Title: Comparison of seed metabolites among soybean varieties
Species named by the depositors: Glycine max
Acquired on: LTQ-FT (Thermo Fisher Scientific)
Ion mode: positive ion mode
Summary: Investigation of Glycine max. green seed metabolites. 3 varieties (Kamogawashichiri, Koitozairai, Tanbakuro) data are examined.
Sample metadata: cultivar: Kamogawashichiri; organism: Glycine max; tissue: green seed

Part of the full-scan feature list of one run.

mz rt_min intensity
1123.678 26.40 3.7e3
541.282 26.40 1.6e3
1119.646 26.40 1.4e3
610.299 26.40 1.1e3
1102.579 26.40 9.4e2
690.327 26.45 6.9e3
959.523 26.45 4.1e3
265.146 26.45 3.1e3
810.873 26.45 2.1e3
1139.615 26.45 1.0e3
378.015 26.49 2.2e3
1349.636 26.49 1.8e3
966.935 26.49 1.6e3
810.942 26.54 1.9e3
382.029 26.54 1.6e3
304.638 26.54 1.2e3
1015.511 26.58 5.9e3
784.953 26.58 3.0e3
810.461 26.58 2.1e3
810.393 26.58 1.3e3
1217.610 26.62 4.6e3
1118.552 26.71 8.8e2
625.290 26.71 8.2e2
945.507 26.76 7.2e3
813.464 26.76 2.5e3
266.232 26.76 2.0e3
807.169 26.80 1.6e3
1234.094 26.85 3.7e3
1233.701 26.85 2.0e3
1234.660 26.85 1.4e3
376.054 26.85 1.0e3
1119.555 26.85 9.4e2
617.300 26.89 3.5e3
391.284 26.89 2.8e3
376.019 26.89 2.3e3
1101.550 26.89 2.0e3
266.228 26.89 9.1e2
609.295 26.94 3.5e3
524.352 26.94 9.7e2
378.039 26.98 3.8e3
773.549 26.98 2.3e3
551.854 26.98 1.7e3
1104.711 26.98 1.5e3
236.184 27.02 2.5e3
376.019 27.02 2.3e3
524.383 27.02 2.1e3
1118.640 27.02 1.8e3
224.186 27.02 1.3e3
1101.827 27.02 1.2e3
1201.601 27.07 5.0e3
1317.565 27.07 2.8e3
659.842 27.07 2.1e3
1102.538 27.07 1.5e3
810.850 27.07 1.4e3
189.015 27.07 9.5e2
773.349 27.12 3.8e3
376.048 27.12 1.7e3
609.307 27.16 3.2e3
1119.692 27.16 1.9e3
378.052 27.16 8.2e2
1203.580 27.21 4.0e3
959.522 27.21 2.8e3
1132.742 27.21 1.3e3
198.185 27.21 1.2e3
405.197 27.21 9.9e2
524.361 27.25 1.6e3
1118.772 27.30 1.8e3
1061.553 27.30 1.7e3
783.453 27.30 1.4e3
980.439 27.30 1.3e3
1144.569 27.34 1.7e3
542.778 27.34 1.5e3
1087.612 27.34 1.3e3
522.362 27.34 9.3e2
813.464 27.39 7.5e3
1085.521 27.39 7.4e3
1336.119 27.39 3.3e3
376.019 27.39 2.0e3
542.759 27.39 2.0e3
525.376 27.39 1.9e3
1261.603 27.43 4.3e3
377.041 27.43 3.0e3
266.232 27.43 2.7e3
810.349 27.43 1.4e3
811.375 27.43 1.1e3
540.947 27.48 2.8e3
497.343 27.48 2.8e3
966.184 27.48 1.7e3
377.044 27.48 1.1e3
715.555 27.52 1.7e3
727.844 27.57 6.1e3
496.340 27.57 3.9e3
331.102 27.57 3.2e3
1446.173 27.61 4.1e3
975.555 27.61 4.0e3
719.798 27.61 3.8e3
504.172 27.61 2.9e3
359.657 27.61 2.0e3
496.344 27.61 1.7e3
378.051 27.61 1.3e3
381.036 27.61 1.2e3
1438.024 27.65 7.0e3
1107.561 27.65 6.0e3
1437.372 27.65 4.5e3
1437.448 27.65 3.5e3
718.813 27.65 2.2e3
975.389 27.65 2.0e3
1438.099 27.69 8.4e3
1438.242 27.69 7.0e3
975.454 27.69 3.5e3
718.796 27.69 3.2e3
719.887 27.69 1.4e3
719.851 27.74 4.7e3
719.047 27.74 2.8e3
331.103 27.74 2.6e3
975.422 27.74 2.5e3
719.762 27.74 2.1e3
378.045 27.74 1.7e3
719.297 27.78 6.2e3
719.869 27.78 3.6e3
720.353 27.78 2.0e3
1102.536 27.78 1.3e3
380.027 27.78 9.9e2
524.363 27.83 2.8e3
1119.774 27.83 2.1e3
304.638 27.87 9.7e2
1246.597 27.92 3.0e3
1247.105 27.92 1.8e3
1113.549 27.96 7.5e3
496.347 27.96 8.7e2
810.894 28.00 1.6e3
379.041 28.05 2.4e3
496.323 28.05 1.3e3
1414.655 28.10 8.6e3
1430.680 28.10 6.3e3
1422.526 28.10 4.6e3
524.383 28.10 3.7e3
711.299 28.10 3.6e3
1091.567 28.10 3.1e3
236.184 28.10 2.9e3
524.391 28.10 2.7e3
704.326 28.15 8.0e3
1407.652 28.15 6.6e3
813.464 28.15 4.2e3
391.285 28.15 2.6e3
378.016 28.15 2.5e3
478.133 28.15 2.2e3
1494.497 28.15 2.1e3
262.183 28.15 1.1e3
1119.639 28.15 8.9e2
1261.617 28.20 5.0e3
524.363 28.20 2.8e3
1119.818 28.20 1.8e3
1245.592 28.24 2.5e3
541.751 28.24 2.1e3
1101.577 28.24 1.5e3
610.259 28.24 1.4e3
1252.656 28.24 1.2e3
266.232 28.28 2.2e3
525.375 28.32 3.7e3
249.206 28.32 2.3e3
447.250 28.32 1.4e3
810.828 28.32 1.4e3
610.296 28.32 1.3e3
378.041 28.37 3.3e3
1103.573 28.37 2.2e3
1171.555 28.37 2.0e3
378.016 28.41 2.4e3
687.290 28.46 6.7e3
1099.449 28.46 1.7e3
469.354 28.50 3.3e3
1099.585 28.50 1.7e3
304.637 28.50 1.1e3
610.234 28.50 9.1e2
551.352 28.55 2.4e3
524.352 28.55 2.3e3
1133.743 28.55 2.3e3
810.873 28.55 2.3e3
376.019 28.55 2.1e3
525.381 28.55 1.7e3
610.299 28.55 1.0e3
1119.864 28.55 9.2e2
811.465 28.55 8.5e2
1139.654 28.59 5.6e3
540.947 28.59 3.0e3
524.333 28.63 1.4e3
1101.829 28.63 1.2e3
1118.553 28.63 1.1e3
262.183 28.63 9.6e2
939.496 28.68 7.2e3
637.316 28.68 3.3e3
376.053 28.68 1.1e3
929.511 28.72 6.0e3
1118.646 28.72 2.0e3
304.641 28.72 1.2e3
524.363 28.77 2.4e3
376.019 28.77 2.1e3
379.030 28.77 1.1e3
943.528 28.81 6.2e3
1087.537 28.81 5.5e3
1031.542 28.81 4.4e3
1494.504 28.81 1.6e3
1102.639 28.81 1.2e3
810.349 28.81 1.2e3
1053.455 28.86 2.0e3
1119.776 28.86 1.9e3
810.896 28.86 1.1e3
1083.585 28.90 4.1e3
1123.678 28.90 4.0e3
377.044 28.90 9.6e2
1083.504 28.95 4.0e3
551.854 28.95 1.6e3
1343.628 28.99 5.3e3
1101.551 28.99 4.2e3
524.342 28.99 9.5e2
686.315 29.03 7.6e3
1245.651 29.03 3.1e3
633.401 29.03 2.9e3
1371.625 29.03 2.9e3
391.287 29.03 1.6e3
1101.748 29.08 2.5e3
524.363 29.08 2.3e3
1246.707 29.08 2.3e3
198.185 29.08 2.1e3
810.327 29.08 1.5e3
224.186 29.08 1.1e3
1119.554 29.08 1.1e3
1261.603 29.13 7.0e3
378.016 29.13 2.6e3
378.021 29.13 2.3e3
1261.049 29.13 2.0e3
810.394 29.13 2.0e3
262.184 29.13 1.0e3
331.102 29.17 2.4e3
376.032 29.17 2.2e3
1101.580 29.17 2.0e3
376.018 29.17 1.9e3
1275.883 29.22 7.1e3
638.322 29.22 5.3e3
637.777 29.22 4.1e3
637.790 29.22 3.6e3
1277.673 29.22 3.2e3
638.335 29.22 3.0e3
1276.886 29.22 2.9e3
1277.176 29.22 2.9e3
813.491 29.22 2.8e3
813.420 29.22 2.8e3
249.206 29.22 2.7e3
405.198 29.22 1.4e3
379.030 29.22 1.3e3
524.332 29.22 1.2e3
1118.596 29.22 1.0e3
378.058 29.22 9.0e2
945.507 29.26 7.0e3
1276.171 29.26 6.9e3
1275.780 29.26 3.8e3
1104.710 29.26 2.6e3
504.172 29.26 2.6e3
638.264 29.26 2.2e3
813.396 29.26 2.2e3
1102.620 29.26 1.6e3
638.250 29.26 1.6e3
381.036 29.30 2.1e3
626.279 29.30 1.7e3
524.383 29.34 2.9e3
376.019 29.34 2.4e3
551.352 29.34 1.9e3
609.267 29.39 2.2e3
524.402 29.39 1.5e3
1361.605 29.44 6.7e3
1140.657 29.48 3.6e3
1132.741 29.48 2.0e3
224.186 29.48 1.3e3
1118.690 29.52 3.1e3
266.232 29.52 2.0e3
525.380 29.52 1.1e3
378.016 29.60 2.2e3
249.206 29.60 1.5e3
810.894 29.60 1.1e3
1248.602 29.70 6.4e3
1245.384 29.70 6.0e3
623.315 29.70 3.0e3
623.327 29.70 3.0e3
623.789 29.70 2.8e3
783.413 29.70 2.7e3
380.038 29.70 2.3e3
1113.549 29.70 2.0e3
380.042 29.70 1.6e3
1119.786 29.70 1.6e3
1262.620 29.74 7.2e3
1057.559 29.74 6.3e3
1263.122 29.74 3.9e3
1494.504 29.74 2.0e3
810.851 29.74 1.4e3
1254.721 29.74 1.2e3
1102.639 29.74 1.1e3
380.027 29.74 1.1e3
623.269 29.74 1.1e3
378.042 29.79 1.8e3
810.327 29.79 1.6e3
810.483 29.79 8.3e2
236.180 29.79 8.1e2
1053.528 29.83 7.6e3
960.498 29.83 4.5e3
236.184 29.83 2.4e3
382.029 29.83 1.1e3
377.032 29.83 9.8e2
959.555 29.87 7.1e3
959.585 29.87 4.9e3
810.349 29.87 1.3e3
188.017 29.87 1.1e3
714.484 29.87 8.1e2
941.512 29.92 6.3e3
1124.709 29.92 1.2e3
1029.527 29.96 7.2e3
1015.550 29.96 3.4e3
551.352 29.96 2.2e3
609.267 29.96 2.1e3
524.363 29.96 1.5e3
883.506 30.01 2.9e3
1125.685 30.01 9.7e2
1139.613 30.01 8.2e2
1132.740 30.05 2.2e3
1085.555 30.05 2.2e3
304.634 30.05 1.8e3
249.206 30.05 1.5e3
610.299 30.05 1.2e3
810.827 30.05 9.9e2
1120.694 30.05 8.6e2
1141.659 30.09 2.1e3
562.323 30.09 2.0e3
304.641 30.09 1.6e3
1073.478 30.14 4.1e3
1031.542 30.14 1.9e3
1104.706 30.14 1.4e3
1119.868 30.14 8.5e2
1045.600 30.18 6.9e3
1045.673 30.18 2.9e3
551.853 30.18 1.7e3
1074.444 30.18 1.2e3
522.762 30.22 6.4e3
522.772 30.22 4.9e3
522.783 30.22 2.5e3
1119.775 30.22 1.9e3
522.746 30.22 1.5e3
1494.503 30.22 1.5e3
522.801 30.22 1.3e3
304.638 30.22 1.2e3
715.522 30.22 1.1e3
714.502 30.22 9.8e2
523.238 30.22 8.8e2
1045.634 30.26 6.0e3
378.016 30.30 2.3e3
610.211 30.30 1.0e3
1120.817 30.30 8.3e2
930.542 30.34 7.1e3
617.405 30.34 5.1e3
781.473 30.34 4.8e3
895.506 30.34 4.4e3
635.431 30.34 1.5e3
610.327 30.34 9.0e2
379.029 30.34 8.3e2
540.612 30.39 3.7e3
1102.580 30.39 1.4e3
1133.743 30.39 1.3e3
1118.549 30.39 9.6e2
380.012 30.39 8.5e2
929.511 30.43 2.4e3
382.029 30.43 1.7e3
376.053 30.43 1.3e3
943.616 30.47 4.1e3
188.016 30.47 1.2e3
1119.648 30.47 1.2e3
224.186 30.51 1.4e3
471.765 30.54 8.4e3
943.362 30.54 4.2e3
943.336 30.54 4.2e3
943.680 30.54 3.4e3
943.654 30.54 3.4e3
471.773 30.54 3.2e3
314.510 30.54 3.2e3
471.743 30.54 3.0e3
471.723 30.54 2.9e3
266.232 30.54 2.9e3
797.467 30.54 2.6e3
314.497 30.54 2.4e3
314.500 30.54 2.2e3
471.780 30.54 2.1e3
471.796 30.54 2.1e3
944.274 30.54 2.0e3
471.787 30.54 1.7e3
471.717 30.54 1.7e3
943.809 30.54 1.2e3
471.728 30.58 4.4e3
944.388 30.58 3.4e3
471.736 30.58 3.2e3
378.016 30.58 2.0e3
472.223 30.58 1.8e3
314.489 30.58 1.4e3
314.504 30.58 1.2e3
